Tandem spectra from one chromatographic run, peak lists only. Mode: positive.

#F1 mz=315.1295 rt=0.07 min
233.9618; 5
150.0628; 25
149.0573; 100
106.0302; 10
105.0321; 63

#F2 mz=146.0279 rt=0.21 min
130.0833; 100
130.0453; 12
129.1373; 6
129.0964; 6
123.0769; 9
116.9900; 4
112.0732; 4
110.0067; 4
101.9874; 5
84.0768; 63

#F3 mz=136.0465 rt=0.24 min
136.0464; 100
123.0951; 3
94.0578; 2
74.9275; 2

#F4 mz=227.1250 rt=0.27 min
219.0945; 3
209.0535; 3
173.0843; 4
163.9391; 3
153.0670; 3
149.0271; 5
144.9801; 3
132.0644; 12
115.0667; 13
114.0633; 100

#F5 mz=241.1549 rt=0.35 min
241.1546; 100
222.0970; 2
196.0807; 5
188.0160; 1
180.0872; 2
179.0811; 1
170.0791; 1
166.0710; 2
165.0637; 2
119.0158; 1

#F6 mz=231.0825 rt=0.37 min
231.0842; 100
229.1536; 29
209.0149; 11
186.9953; 9
186.0339; 8
172.9863; 10
171.0788; 14
143.0924; 10
86.0959; 8
82.0616; 8

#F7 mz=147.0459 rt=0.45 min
147.0449; 43
145.0710; 3
129.0151; 3
119.0161; 15
105.0361; 4
104.0668; 3
102.0041; 6
87.0596; 13
87.0407; 9
86.0559; 100

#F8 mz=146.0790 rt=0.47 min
146.0783; 12
134.0302; 3
130.0849; 5
129.0174; 5
128.0663; 8
104.0683; 5
87.0623; 5
86.0561; 100
85.0595; 3
84.9675; 4

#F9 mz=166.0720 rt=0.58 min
166.0713; 100
155.1051; 9
152.0685; 8
149.0709; 8
142.0651; 10
139.0021; 8
125.9862; 12
124.0468; 12
82.0368; 8

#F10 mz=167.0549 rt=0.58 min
167.0559; 100
137.0161; 2
125.9847; 7
125.0561; 2
125.0283; 4
124.0469; 10
112.9615; 2
100.0724; 2
98.9983; 2
84.9562; 4

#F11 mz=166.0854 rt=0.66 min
166.0852; 56
149.0577; 6
131.0496; 3
121.0835; 4
120.0786; 100
110.0302; 1

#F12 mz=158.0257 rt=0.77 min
158.0261; 100
146.9873; 8
140.0646; 16
135.9648; 6
134.9719; 7
124.9966; 10
122.0020; 7
113.0282; 6
112.0225; 7
111.0073; 6

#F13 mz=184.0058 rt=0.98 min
184.0074; 100
170.0779; 10
165.0504; 8
160.9736; 10
159.9677; 19
141.9560; 12
139.0860; 9
136.0542; 9
130.0360; 7
88.9262; 9

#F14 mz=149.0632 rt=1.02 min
137.0258; 92
105.0306; 92
93.9328; 100

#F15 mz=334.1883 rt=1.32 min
334.1863; 100
291.3098; 19
264.1327; 18
248.9953; 13
192.1010; 27
190.9664; 23
167.0725; 15
150.0628; 54
149.0572; 88
145.0493; 22

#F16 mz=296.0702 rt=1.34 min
296.0687; 25
285.9120; 7
257.2523; 14
234.9497; 7
234.9046; 10
195.0271; 8
169.0217; 7
167.9951; 8
167.0269; 100
130.0472; 28

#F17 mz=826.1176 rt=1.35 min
684.9819; 4
623.0305; 11
622.0267; 100
565.0547; 4
476.0016; 4
415.9771; 5
335.1075; 4
205.0966; 18
188.0728; 6
159.0912; 4

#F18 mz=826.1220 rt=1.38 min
644.0169; 14
623.0706; 14
623.0365; 9
622.0322; 100
575.0510; 9
573.0250; 9
480.0197; 9
205.0974; 24
188.0955; 10
188.0670; 21

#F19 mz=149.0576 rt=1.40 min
149.0592; 100
145.0445; 10
132.0419; 5
132.0018; 7
130.9658; 7
106.0305; 8
97.0030; 11

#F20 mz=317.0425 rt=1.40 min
304.8891; 8
272.1231; 7
270.9212; 11
257.9755; 11
205.0854; 7
187.0728; 12
159.0811; 6
150.0570; 23
149.0587; 100
140.0652; 7

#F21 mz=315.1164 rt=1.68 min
313.1964; 5
306.9233; 4
300.0553; 6
266.8878; 4
208.9476; 6
173.1256; 6
150.0611; 19
149.0569; 100
105.0285; 11

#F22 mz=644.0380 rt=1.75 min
622.0314; 55
542.8346; 100
537.7415; 64
535.8586; 52
490.9258; 58
448.9026; 52
418.8495; 70
358.9688; 52
194.1109; 61

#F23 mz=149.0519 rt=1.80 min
135.0296; 100
132.0037; 41
130.9783; 15
130.0084; 30
126.0489; 23
112.0252; 13
106.0344; 18
105.0306; 44
104.0448; 14
84.9561; 16

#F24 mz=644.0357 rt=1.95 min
641.0266; 61
602.0222; 100
542.9763; 46
536.8804; 48
520.8448; 45
457.8654; 57
451.1024; 48
416.0035; 39
372.9347; 46
337.1096; 48

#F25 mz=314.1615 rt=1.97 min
314.1617; 34
309.8730; 6
280.8907; 5
244.0701; 5
222.0110; 5
212.0021; 9
177.9316; 5
149.0571; 100
148.1107; 5
141.0175; 5

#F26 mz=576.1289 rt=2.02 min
416.0858; 22
415.0803; 100
398.0762; 16
397.0712; 48
272.0442; 7
254.0329; 21
236.0223; 19
210.0437; 14
192.0333; 13
105.0310; 8

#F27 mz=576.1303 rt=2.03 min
416.0826; 16
415.0803; 100
398.0717; 15
397.0676; 26
371.0933; 6
327.1058; 8
254.0389; 16
236.0226; 16
218.0134; 12
210.0454; 7

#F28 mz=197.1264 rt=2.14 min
197.1297; 100
179.0259; 6
174.0385; 8
170.9604; 7
169.1278; 9
157.9218; 10
153.9567; 7
137.0769; 8
134.0945; 7
74.9254; 6

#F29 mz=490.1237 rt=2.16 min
490.1260; 100
482.0903; 8
430.0158; 8
315.0971; 10
314.0966; 57
311.0523; 13
288.1065; 13
287.1071; 28
282.0712; 13
228.0673; 13

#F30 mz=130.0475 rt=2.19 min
130.0477; 100
125.0444; 11
102.0506; 8
84.0409; 52
83.0820; 5
83.0571; 11

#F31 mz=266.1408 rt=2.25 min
266.1409; 100
231.1073; 6
208.0688; 10
207.0660; 53
172.9566; 5
144.1035; 7
130.0473; 19
129.0589; 5
85.0258; 25
83.0119; 5

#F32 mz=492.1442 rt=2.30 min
492.1440; 100
490.1235; 3
317.1139; 8
316.1114; 29
314.0987; 4
298.1109; 2
184.0577; 2
183.0697; 4
182.0632; 7
135.0527; 3

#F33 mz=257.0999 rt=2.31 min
257.0996; 100
240.1515; 7
220.0673; 10
219.0551; 10
218.0496; 6
214.9626; 5
199.0978; 10
172.0838; 8
150.0762; 6
85.0262; 8

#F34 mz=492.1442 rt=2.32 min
492.1442; 100
426.9126; 7
411.0703; 9
337.0193; 8
317.1128; 12
316.1127; 51
314.0998; 16
195.0414; 7
182.0614; 11
176.9169; 7

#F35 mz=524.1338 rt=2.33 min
524.1368; 72
522.1531; 100
349.1032; 6
348.0992; 19
347.1235; 9
346.1220; 53
346.0838; 8
182.0666; 9
165.0718; 5
135.0518; 5

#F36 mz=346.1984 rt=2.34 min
215.1021; 60
201.1221; 21
187.1068; 100
165.0659; 10
164.0772; 16
163.0706; 12
159.0270; 16
151.1094; 25
116.0706; 10
93.0661; 24

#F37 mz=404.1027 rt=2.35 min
404.1028; 100
382.0930; 7
356.9320; 5
295.0969; 5
229.0738; 8
228.1330; 5
228.0680; 56
227.1244; 7
185.0434; 5
163.0711; 8

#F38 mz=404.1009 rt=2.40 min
404.1026; 100
349.2017; 7
342.0414; 7
326.1194; 6
243.1681; 6
228.0678; 57
225.1119; 10
171.1111; 6
135.0912; 6
130.0753; 9

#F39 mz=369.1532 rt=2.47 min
369.1554; 100
334.0889; 15
334.0466; 13
292.1526; 11
270.0862; 10
211.0195; 8
199.0229; 11
193.1168; 21
177.0576; 8
130.0635; 14

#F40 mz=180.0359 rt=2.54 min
180.0350; 100
168.0653; 15
166.0127; 4
165.0086; 39
163.0608; 14
150.0508; 12
149.0576; 4
139.0589; 7
122.0586; 17
107.0667; 4

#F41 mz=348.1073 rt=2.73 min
199.0597; 10
198.0575; 100
182.0471; 10
181.0539; 4
180.0459; 12
168.1004; 20
152.0877; 11
151.0974; 39
150.0862; 5
136.0730; 15

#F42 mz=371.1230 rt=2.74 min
371.1200; 100
369.1423; 8
280.1158; 10
239.0395; 8
221.0296; 44
220.0390; 22
204.0293; 32
191.0918; 8
190.0822; 64
139.0043; 8

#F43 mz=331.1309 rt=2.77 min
331.1311; 100
316.0998; 6
298.1571; 1
298.1324; 2
283.1317; 3
272.1473; 2
258.1288; 3
251.1302; 1
180.0480; 3
149.0574; 11

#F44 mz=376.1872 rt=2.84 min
364.0381; 12
360.0994; 100
330.1817; 24
296.1372; 62
281.1132; 31
280.1079; 23
183.1153; 64
155.1160; 32
150.0630; 19
149.0601; 46

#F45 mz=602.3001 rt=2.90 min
541.0802; 9
283.2404; 9
222.0940; 11
205.0869; 12
204.0865; 100
187.0315; 7
168.0642; 12
144.0425; 8
139.0548; 7
138.0502; 10

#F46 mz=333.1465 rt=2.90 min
333.1456; 100
331.2282; 30
331.1289; 72
313.2122; 11
300.1655; 12
182.0615; 43
152.0871; 12
150.0914; 25
149.0595; 30
136.0750; 10

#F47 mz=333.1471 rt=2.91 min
333.1461; 100
331.2183; 8
331.1321; 59
316.1104; 8
315.2155; 8
183.0709; 12
182.0592; 30
151.1044; 11
150.0914; 10
149.0593; 49

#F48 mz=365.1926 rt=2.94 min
365.1891; 100
363.2140; 56
327.1848; 30
324.2086; 32
317.1648; 30
295.2027; 47
251.1778; 62
191.1030; 55
182.0606; 47
180.1009; 45

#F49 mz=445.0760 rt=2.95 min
411.1836; 9
366.1299; 22
365.1168; 48
323.0823; 10
301.1719; 13
300.1677; 27
285.1441; 21
235.1640; 9
182.0628; 100
151.0997; 11

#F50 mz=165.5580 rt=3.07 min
155.0483; 36
138.0696; 30
126.0570; 52
125.9790; 52
125.0569; 29
121.0919; 43
84.9570; 100

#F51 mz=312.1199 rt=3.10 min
312.1217; 58
310.2017; 100
276.1443; 5
251.1321; 5
242.1033; 5
167.1053; 5
149.0637; 7
121.1006; 8
107.0516; 9
85.0253; 41

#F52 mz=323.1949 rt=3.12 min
323.1985; 100
321.1300; 7
300.9746; 6
287.2242; 9
285.1003; 6
248.8993; 7
227.1403; 10
213.1298; 7
171.0495; 7
120.0995; 6

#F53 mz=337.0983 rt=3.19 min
302.0295; 48
278.1319; 44
277.1476; 89
238.0859; 51
219.0962; 48
205.1146; 66
165.1309; 48
148.1220; 46
147.1149; 54
85.0235; 100

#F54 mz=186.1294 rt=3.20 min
181.1241; 50
163.9404; 8
163.1387; 9
163.1137; 100
145.1065; 29
141.9742; 8
132.9659; 9
127.0898; 22
84.9548; 8
75.0195; 17

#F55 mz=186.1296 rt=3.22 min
186.1301; 36
181.1259; 36
169.1014; 7
165.0583; 9
163.9382; 17
163.1137; 100
145.1022; 25
127.0918; 13
93.0339; 8
89.0386; 9

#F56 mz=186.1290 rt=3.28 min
186.1283; 8
181.1240; 12
163.1136; 100
157.0760; 5
145.1051; 27
145.0705; 5
127.0936; 9
111.9694; 5
93.0318; 5
75.0206; 6

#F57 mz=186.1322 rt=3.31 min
181.1234; 21
164.1112; 18
163.1134; 100
159.9658; 7
145.0995; 20
142.0798; 7
135.0823; 11
127.0903; 16
127.0412; 7
124.9303; 6

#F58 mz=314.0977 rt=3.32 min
314.0974; 100
299.0699; 7
281.1183; 6
266.0912; 9
255.1592; 24
171.1333; 7
166.0300; 7
149.0582; 22
136.0721; 4
85.0235; 9

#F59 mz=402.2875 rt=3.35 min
402.2854; 100
356.9945; 9
344.9736; 8
325.9839; 11
309.9369; 8
237.0446; 7
221.1568; 7
210.1116; 7
155.1388; 13
81.0672; 9

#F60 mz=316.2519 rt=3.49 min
316.2475; 32
262.1138; 10
257.1767; 10
247.1376; 10
215.1153; 8
214.9688; 16
190.9874; 8
172.9745; 18
149.0584; 100
105.0332; 11

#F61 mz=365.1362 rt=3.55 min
365.1400; 100
344.1426; 6
272.8744; 6
262.9169; 6
253.1790; 6
235.1674; 6
233.0799; 8
222.9001; 6
190.8495; 6
80.9437; 6

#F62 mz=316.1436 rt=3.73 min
297.0491; 10
290.9406; 14
240.0486; 12
213.0052; 9
180.0994; 32
166.0844; 10
151.0631; 10
150.0542; 13
149.0573; 100
83.0190; 8

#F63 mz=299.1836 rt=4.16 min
299.1819; 100
279.2245; 4
253.1713; 10
239.2055; 5
230.8638; 6
224.2431; 7
146.0989; 5
144.9952; 5
105.0344; 6
83.0813; 6

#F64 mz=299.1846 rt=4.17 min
299.1847; 100
297.2368; 4
261.2240; 4
257.1569; 4
241.0360; 8
234.9401; 5
219.0928; 8
174.0920; 4
160.9865; 4
137.1311; 7

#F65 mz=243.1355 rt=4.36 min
243.1353; 100
221.6010; 9
184.8306; 4

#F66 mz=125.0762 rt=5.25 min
125.0804; 34
124.0856; 100
124.0216; 7

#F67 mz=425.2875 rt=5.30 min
425.2891; 100
374.8166; 6
371.1358; 6
366.1372; 6
365.1306; 6
293.1296; 7
286.8900; 7
251.0380; 6
210.8177; 6
82.9427; 6

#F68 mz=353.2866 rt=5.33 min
349.3215; 9
331.3013; 100
318.9736; 7
314.2897; 10
313.2982; 14
275.1122; 7
184.0712; 10
135.0756; 8
99.0623; 8
95.0850; 9

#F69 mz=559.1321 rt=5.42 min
559.1326; 100
374.1148; 3
373.0992; 8
358.0682; 4
357.0572; 2
301.0667; 2
287.0026; 2
225.0635; 3
224.0634; 5
223.0604; 6

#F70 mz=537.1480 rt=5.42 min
372.0995; 29
371.1013; 84
356.0737; 26
355.0699; 100
297.0815; 26
286.0103; 27
285.0098; 35
266.9995; 43
224.0638; 19
223.0628; 78

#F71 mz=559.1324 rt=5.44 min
559.1301; 100
373.0969; 8
358.0685; 5
357.0818; 4
301.0541; 2
298.0851; 2
297.0876; 2
225.0630; 4
224.0660; 7
154.0111; 2

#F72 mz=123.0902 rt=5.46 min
123.0905; 100
122.0963; 55
122.0674; 84

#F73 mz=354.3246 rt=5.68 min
354.3203; 54
350.3148; 6
349.3210; 6
332.3077; 34
331.3021; 100
331.2381; 6
313.2922; 20
295.2849; 12
147.0803; 7
75.0221; 5

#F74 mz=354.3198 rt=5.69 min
354.3197; 60
349.3164; 18
332.3025; 22
331.3062; 100
313.2931; 25
295.2816; 9
272.8741; 8
147.0820; 15
131.0874; 15
95.0120; 13

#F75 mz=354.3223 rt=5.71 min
332.3067; 18
331.3026; 100
314.2954; 8
313.2888; 22
296.2862; 8
147.0785; 11
131.0816; 7
125.1291; 6
99.0587; 8
95.0063; 7

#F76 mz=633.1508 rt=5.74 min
633.1514; 100
447.1154; 5
446.1179; 4
373.1026; 10
372.1016; 7
371.1017; 7
357.0667; 8
355.0663; 5
225.0605; 4
223.0644; 7

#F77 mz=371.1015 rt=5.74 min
357.0691; 13
356.0659; 14
355.0688; 100
331.3148; 10
303.0226; 10
287.0097; 15
286.0115; 25
285.0108; 51
250.9696; 11
91.0539; 8

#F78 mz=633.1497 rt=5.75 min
633.1541; 100
431.0889; 4
373.1014; 7
372.1036; 10
371.1006; 7
357.0744; 8
356.0747; 5
355.0689; 6
225.0629; 6
223.0626; 8

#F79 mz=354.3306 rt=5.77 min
349.3105; 25
333.3028; 14
332.3083; 22
331.3011; 100
313.2897; 49
310.3073; 14
295.2799; 12
131.0877; 14
103.0564; 12
77.0022; 23

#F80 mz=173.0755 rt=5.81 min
173.0768; 100
133.9266; 5

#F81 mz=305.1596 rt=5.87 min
305.1576; 100
303.1847; 6
303.1281; 6
298.9109; 6
291.0733; 6
282.8926; 20
252.9106; 7
224.8702; 6
218.8668; 7
195.8746; 6

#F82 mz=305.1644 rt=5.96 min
303.1406; 42
282.8927; 100
281.8953; 69
280.8979; 70
272.9126; 56
252.9043; 92
238.8978; 39
236.9099; 31
205.8830; 32
80.9466; 39

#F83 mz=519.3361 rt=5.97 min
481.2852; 12
460.3064; 30
459.3018; 100
459.2314; 8
405.2465; 8
403.2424; 72
348.1858; 15
347.1783; 48
347.0106; 7
291.1173; 23

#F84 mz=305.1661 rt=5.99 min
300.8940; 22
298.9126; 23
291.0674; 26
286.0302; 23
282.8962; 32
280.9020; 100
254.9114; 41
252.9140; 33
209.9034; 29
133.9267; 22

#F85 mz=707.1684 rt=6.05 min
707.1694; 100
447.1146; 7
445.1189; 6
373.1009; 19
372.1039; 8
371.0999; 13
355.0769; 6
297.0805; 5
225.0616; 10
223.0608; 8

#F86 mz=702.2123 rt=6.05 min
445.1180; 34
429.0854; 30
372.1096; 24
371.1018; 76
359.0287; 32
356.0721; 44
355.0690; 100
299.0631; 23
297.0816; 25
223.0620; 61

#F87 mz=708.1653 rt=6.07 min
708.1666; 100
448.1145; 5
447.1170; 8
431.0869; 5
372.1006; 6
358.0698; 7
357.0774; 8
356.0764; 5
225.0622; 8
224.0654; 5

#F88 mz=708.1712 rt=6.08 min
708.1733; 100
432.4188; 11
429.9786; 12
373.1011; 12
359.0818; 11
300.0774; 11
268.9949; 10
210.8640; 10
209.1296; 9
188.9048; 9

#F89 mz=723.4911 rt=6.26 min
686.4385; 14
685.4335; 34
664.4669; 19
663.4517; 100
608.4070; 12
607.3889; 22
552.3290; 18
551.3250; 39
495.2646; 20
375.8560; 12

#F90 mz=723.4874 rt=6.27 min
686.4420; 19
685.4401; 19
665.4626; 19
664.4591; 42
663.4508; 100
609.3942; 10
607.3893; 39
551.3281; 31
495.2719; 11
383.1392; 7

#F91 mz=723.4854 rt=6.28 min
685.4370; 33
665.4568; 10
664.4614; 47
663.4526; 100
608.3919; 21
607.3924; 58
552.3442; 12
551.3253; 29
495.2682; 18
439.1976; 11

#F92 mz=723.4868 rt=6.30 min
686.4487; 8
685.4349; 21
665.4623; 13
664.4580; 61
663.4540; 100
608.3987; 20
607.3901; 42
552.3305; 16
551.3299; 22
495.2657; 23

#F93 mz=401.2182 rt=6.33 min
399.3021; 24
391.2091; 17
387.0052; 34
378.9950; 22
378.0043; 55
377.0026; 17
367.9987; 29
353.6764; 23
353.1841; 31
352.6789; 100

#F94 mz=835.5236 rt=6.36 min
767.5296; 11
686.4496; 9
564.4049; 9
474.2207; 13
367.1404; 8
337.1027; 8
214.1617; 12
185.0776; 10
176.1159; 12
173.0784; 100

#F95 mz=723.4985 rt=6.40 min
685.4358; 18
665.4608; 10
664.4575; 46
663.4546; 100
608.3948; 10
607.3925; 27
552.3325; 9
551.3291; 21
495.2641; 14
439.2032; 8

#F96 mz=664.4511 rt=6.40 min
664.4573; 72
609.3940; 13
608.3948; 42
607.3923; 100
552.3322; 41
551.3304; 95
497.2724; 9
496.2683; 24
495.2689; 85
439.2018; 28

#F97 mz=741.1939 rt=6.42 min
505.1033; 20
504.1084; 34
503.1054; 64
429.0875; 31
415.0399; 20
359.0300; 30
300.0612; 23
299.0631; 100
281.0512; 26
239.0935; 26

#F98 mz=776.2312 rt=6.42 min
445.1183; 47
429.0931; 22
372.1034; 45
371.1033; 100
359.0274; 25
356.0672; 25
355.0705; 55
299.0622; 31
297.0826; 34
223.0651; 30

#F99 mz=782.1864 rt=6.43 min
782.1877; 100
447.1113; 31
373.1026; 43
372.1012; 22
357.0669; 27
301.0555; 21
299.0622; 22
298.0877; 15
297.0877; 17
287.0060; 16

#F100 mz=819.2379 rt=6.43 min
503.1112; 63
445.1172; 37
429.0900; 30
372.1133; 31
372.0938; 28
371.0984; 100
359.0334; 47
355.0707; 97
299.0605; 58
223.0641; 40

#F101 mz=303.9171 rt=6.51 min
299.9257; 22
280.9060; 100
263.9033; 26
262.8955; 29
252.9089; 47
244.8813; 23
236.8965; 18
218.9053; 19
215.0242; 16
193.9216; 17

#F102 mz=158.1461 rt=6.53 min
148.9597; 59
139.0654; 31
135.9726; 41
134.9773; 100
133.9718; 48
117.9596; 57
115.9604; 90
102.0909; 52

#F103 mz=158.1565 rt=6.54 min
158.1526; 100
148.9469; 5
133.9737; 8
132.9910; 5
117.9569; 21
115.9609; 15
102.0899; 18
93.9603; 5
92.9448; 5

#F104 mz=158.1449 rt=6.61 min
149.9491; 47
148.9609; 35
135.9640; 59
117.9612; 39
116.9667; 45
115.9599; 100
102.0875; 65

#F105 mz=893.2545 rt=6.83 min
445.1208; 51
429.0892; 60
373.1038; 21
372.1070; 24
371.0998; 76
357.0647; 31
356.0719; 30
355.0712; 100
299.0614; 38
223.0630; 20

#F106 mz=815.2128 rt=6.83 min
429.0893; 47
359.0258; 18
357.0625; 18
356.0713; 25
355.0713; 100
299.0611; 57
285.0125; 19
281.0505; 30
239.0907; 33
221.0877; 26

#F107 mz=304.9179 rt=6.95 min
298.9105; 37
282.9001; 23
280.9005; 100
262.8924; 27
254.8990; 15
252.9018; 43
250.8983; 19
209.8910; 17
191.8907; 21
137.0568; 17

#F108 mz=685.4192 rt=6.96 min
685.4276; 49
648.3884; 9
626.3890; 53
626.3532; 17
625.3781; 100
570.3248; 19
569.3181; 13
513.2521; 24
457.1909; 15
181.0992; 10

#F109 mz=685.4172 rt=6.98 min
627.3887; 18
626.3843; 36
625.3847; 100
571.3150; 11
570.3158; 10
569.3220; 22
514.2617; 25
457.1932; 12
396.2920; 10
337.1133; 12

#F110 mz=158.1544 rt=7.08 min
117.9580; 22
115.9631; 100
114.9798; 37
92.9425; 14

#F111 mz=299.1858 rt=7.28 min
299.1836; 100
260.8954; 11
253.1796; 7
250.9047; 7
240.1516; 6
239.1480; 9
177.1106; 8
171.9887; 8
160.9638; 7
89.0583; 7

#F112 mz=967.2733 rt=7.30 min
445.1237; 68
430.0894; 32
429.0878; 92
372.1039; 37
371.1046; 93
359.0297; 40
356.0711; 30
355.0718; 100
299.0615; 34
223.0663; 25

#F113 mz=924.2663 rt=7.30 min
446.1275; 18
445.1184; 26
429.0889; 42
373.0974; 35
372.1048; 30
371.0994; 47
355.0732; 100
299.0595; 27
285.0124; 29
281.0499; 18

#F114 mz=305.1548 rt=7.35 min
305.1568; 100
303.1725; 4
282.8985; 9
280.9007; 16
252.9055; 7
236.8918; 8
234.8998; 7
224.8552; 4
210.9022; 4
195.8772; 6

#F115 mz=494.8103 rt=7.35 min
490.8120; 24
489.8084; 100
487.8125; 31
426.7936; 20
381.7992; 20
379.8203; 17
363.7970; 25
336.8008; 52
318.7911; 24
226.8931; 21

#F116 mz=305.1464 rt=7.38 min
298.9108; 77
282.9019; 89
280.8981; 100
262.8847; 35
254.9056; 37
253.9062; 53
252.9167; 35
232.8879; 45
191.8883; 48
102.9649; 31

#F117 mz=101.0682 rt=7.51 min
101.0686; 100
97.0061; 12
88.9999; 6

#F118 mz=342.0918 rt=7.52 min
342.0894; 100
327.0693; 12
326.0680; 8
313.0512; 9
312.0417; 7
298.0627; 14
266.0358; 7
238.0404; 6
187.8763; 5
110.9923; 6

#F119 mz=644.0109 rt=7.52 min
644.0099; 100
598.3592; 15
579.3456; 12
568.6353; 9
547.0331; 9
488.2575; 11
479.7066; 11
395.2875; 10
348.8553; 11
266.9105; 11

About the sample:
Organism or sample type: Homo sapiens
Mass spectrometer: maXis
Material: urine
Clinical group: healthy
Data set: DrugMetabolism
